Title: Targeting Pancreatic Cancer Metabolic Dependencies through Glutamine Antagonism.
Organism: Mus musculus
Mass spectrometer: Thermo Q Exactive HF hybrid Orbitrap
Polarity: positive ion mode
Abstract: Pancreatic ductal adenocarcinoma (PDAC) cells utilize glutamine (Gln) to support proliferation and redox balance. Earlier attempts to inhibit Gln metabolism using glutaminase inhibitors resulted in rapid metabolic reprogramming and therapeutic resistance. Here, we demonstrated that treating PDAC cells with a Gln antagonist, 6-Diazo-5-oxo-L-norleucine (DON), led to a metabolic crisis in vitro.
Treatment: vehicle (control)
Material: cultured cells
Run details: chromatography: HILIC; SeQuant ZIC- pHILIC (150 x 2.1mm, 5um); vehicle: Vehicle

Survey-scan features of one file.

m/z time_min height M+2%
78.0392 10.97 1.0e5 -
93.7576 10.97 1.0e5 -
120.0895 10.97 8.9e4 -
77.9881 10.97 8.2e4 -
121.8647 10.97 6.2e4 -
369.2237 10.97 5.8e4 -
87.2592 10.97 5.4e4 -
112.0394 10.97 4.5e4 -
104.9296 10.97 4.5e4 -
78.0321 10.99 2.0e5 -
263.1451 10.99 2.0e5 -
84.0449 10.99 2.0e5 -
78.0211 10.99 1.8e5 -
93.0452 10.99 1.5e5 -
121.9532 10.99 1.5e5 -
121.9145 10.99 1.4e5 -
121.9216 10.99 1.4e5 -
78.0269 10.99 1.3e5 -
121.9188 10.99 1.2e5 -
121.8802 10.99 8.2e4 -
367.1637 10.99 7.4e4 -
131.7192 11.02 2.0e5 -
132.4358 11.02 2.0e5 -
87.0794 11.02 1.7e5 -
165.0490 11.02 1.6e5 -
178.0581 11.02 1.5e5 -
78.0354 11.02 1.3e5 -
115.0504 11.02 1.1e5 -
121.9232 11.02 7.7e4 -
93.7555 11.02 7.0e4 -
113.0711 11.02 6.0e4 -
102.0715 11.04 1.9e5 -
178.0587 11.04 1.8e5 -
100.0559 11.04 1.6e5 -
376.1746 11.04 1.3e5 -
78.0287 11.04 1.3e5 -
121.9444 11.04 1.1e5 -
120.0422 11.04 9.4e4 -
121.0625 11.04 5.1e4 -
78.0129 11.06 2.0e5 -
121.8899 11.06 1.7e5 -
87.0558 11.06 9.3e4 -
814.6297 11.06 9.0e4 -
88.0603 11.06 7.2e4 -
90.0400 11.06 4.9e4 -
87.0526 11.06 4.5e4 -
82.0530 11.06 3.7e4 -
78.0104 11.08 2.3e5 -
117.0760 11.08 1.9e5 -
132.5416 11.08 1.7e5 -
132.1364 11.08 8.9e4 -
78.0394 11.08 7.6e4 -
384.5636 11.08 6.7e4 -
209.0515 11.08 5.1e4 -
78.0219 11.10 2.1e5 -
559.1562 11.10 1.8e5 -
165.1261 11.10 1.7e5 -
370.0510 11.10 1.6e5 -
157.0738 11.10 1.2e5 -
146.1651 11.10 7.2e4 -
686.0964 11.10 6.9e4 -
193.1336 11.10 6.7e4 -
164.0294 11.12 2.4e5 -
768.1201 11.12 1.9e5 -
117.0822 11.12 1.2e5 -
206.0481 11.12 1.1e5 -
391.2829 11.12 9.2e4 -
426.0463 11.12 7.5e4 -
210.0550 11.12 7.1e4 -
90.0709 11.12 6.8e4 -
233.0627 11.12 5.4e4 -
125.1074 11.12 5.4e4 -
167.0921 11.14 1.0e5 -
487.2604 11.14 9.7e4 -
340.1527 11.14 7.7e4 -
151.0613 11.14 5.9e4 -
111.0555 11.14 5.7e4 -
120.0950 11.14 4.5e4 -
542.0664 11.14 4.5e4 -
392.0327 11.14 4.2e4 -
252.1436 11.14 4.1e4 -
170.0961 11.14 3.6e4 -
170.0577 11.16 2.1e5 -
416.2237 11.16 1.3e5 -
250.0465 11.16 6.2e4 -
211.9827 11.16 5.5e4 -
719.5755 11.16 4.3e4 -
212.0399 11.18 1.5e5 -
790.1017 11.18 6.9e4 -
239.1381 11.18 6.1e4 -
241.1539 11.18 3.8e4 -
244.1341 11.18 3.8e4 -
349.1164 11.18 3.7e4 -
168.0688 11.20 1.4e5 -
230.0953 11.20 6.3e4 -
769.1229 11.20 5.4e4 -
121.8660 11.20 4.7e4 -
313.1748 11.20 4.7e4 -
134.0187 11.22 5.9e4 -
93.0592 11.22 4.8e4 -
226.0793 11.24 7.6e4 -
88.0762 11.26 1.0e5 -
213.1228 11.26 5.8e4 -
487.6587 11.26 4.2e4 -
228.1959 11.29 6.3e4 -
406.1306 11.31 1.5e5 -
133.0608 11.31 1.4e5 -
445.1631 11.31 7.7e4 -
467.1354 11.31 7.1e4 -
128.9535 11.31 6.8e4 -
132.0662 11.31 5.2e4 -
76.0400 11.31 4.6e4 -
204.0979 11.31 3.5e4 -
155.0427 11.31 3.5e4 -
121.8897 11.33 7.8e4 -
351.0676 11.33 4.0e4 -
122.0845 11.35 1.9e5 -
72.0815 11.35 1.3e5 -
163.1329 11.35 7.7e4 -
304.1606 11.35 7.3e4 -
160.1808 11.35 4.5e4 -
100.1124 11.35 4.1e4 -
166.0863 11.35 3.8e4 -
330.1383 11.37 6.2e4 -
103.0505 11.37 3.7e4 -
374.0357 11.40 9.2e4 -
189.1235 11.40 5.8e4 -
352.0538 11.42 2.2e5 -
487.6521 11.42 8.0e4 -
220.0815 11.42 5.1e4 -
151.0614 11.42 3.4e4 -
229.1184 11.44 7.5e4 -
147.9837 11.44 5.9e4 -
151.0479 11.44 5.4e4 -
681.1187 11.44 5.0e4 -
92.0169 11.44 4.5e4 -
402.1432 11.44 4.4e4 -
259.0918 11.44 4.4e4 -
815.6333 11.44 4.1e4 -
195.1225 11.44 3.5e4 -
361.1707 11.46 4.1e4 -
168.0688 11.49 2.0e5 -
121.9128 11.49 1.7e5 -
121.8908 11.49 1.5e5 -
78.0134 11.49 1.2e5 -
659.1361 11.49 1.1e5 -
78.0245 11.49 1.1e5 -
343.2080 11.49 6.1e4 -
229.1176 11.49 4.7e4 -
327.0078 11.49 4.6e4 -
121.9253 11.49 4.4e4 -
190.1073 11.49 3.6e4 -
121.9357 11.51 1.4e5 -
103.9557 11.51 1.2e5 -
307.9952 11.51 1.1e5 -
308.1905 11.51 1.1e5 -
487.6590 11.51 1.0e5 -
76.0213 11.51 4.9e4 -
306.8142 11.51 3.9e4 -
227.1747 11.51 3.5e4 -
637.1543 11.53 2.1e5 -
76.0222 11.53 1.6e5 -
121.8893 11.53 1.5e5 -
142.0320 11.53 1.2e5 -
100.0219 11.53 1.2e5 -
361.1819 11.53 9.0e4 -
81.0453 11.53 6.5e4 -
85.0290 11.53 5.2e4 -
241.1543 11.53 5.1e4 -
125.0711 11.53 4.9e4 -
309.3736 11.53 4.7e4 -
112.0395 11.53 4.6e4 -
219.0474 11.53 4.2e4 -
130.9665 11.53 4.2e4 -
703.5722 11.53 4.1e4 -
243.2063 11.53 4.0e4 -
129.7281 11.53 4.0e4 -
202.1798 11.53 3.5e4 -
84.0589 11.53 3.5e4 -
121.9117 11.55 1.9e5 -
148.0734 11.55 1.7e5 -
460.1920 11.55 1.5e5 -
78.0350 11.55 1.3e5 -
78.0118 11.55 1.2e5 -
78.0235 11.55 1.2e5 -
386.0673 11.55 1.2e5 -
358.1630 11.55 1.1e5 -
291.0638 11.55 1.0e5 -
121.8911 11.55 1.0e5 -
245.0584 11.55 9.9e4 -
131.0469 11.55 8.7e4 -
814.6854 11.55 7.0e4 -
290.0801 11.55 6.7e4 -
211.4252 11.55 6.1e4 -
306.9187 11.55 5.8e4 -
309.2692 11.55 5.8e4 -
99.0557 11.55 5.6e4 -
400.2429 11.55 5.6e4 -
78.0006 11.55 5.4e4 -
212.7679 11.55 5.0e4 -
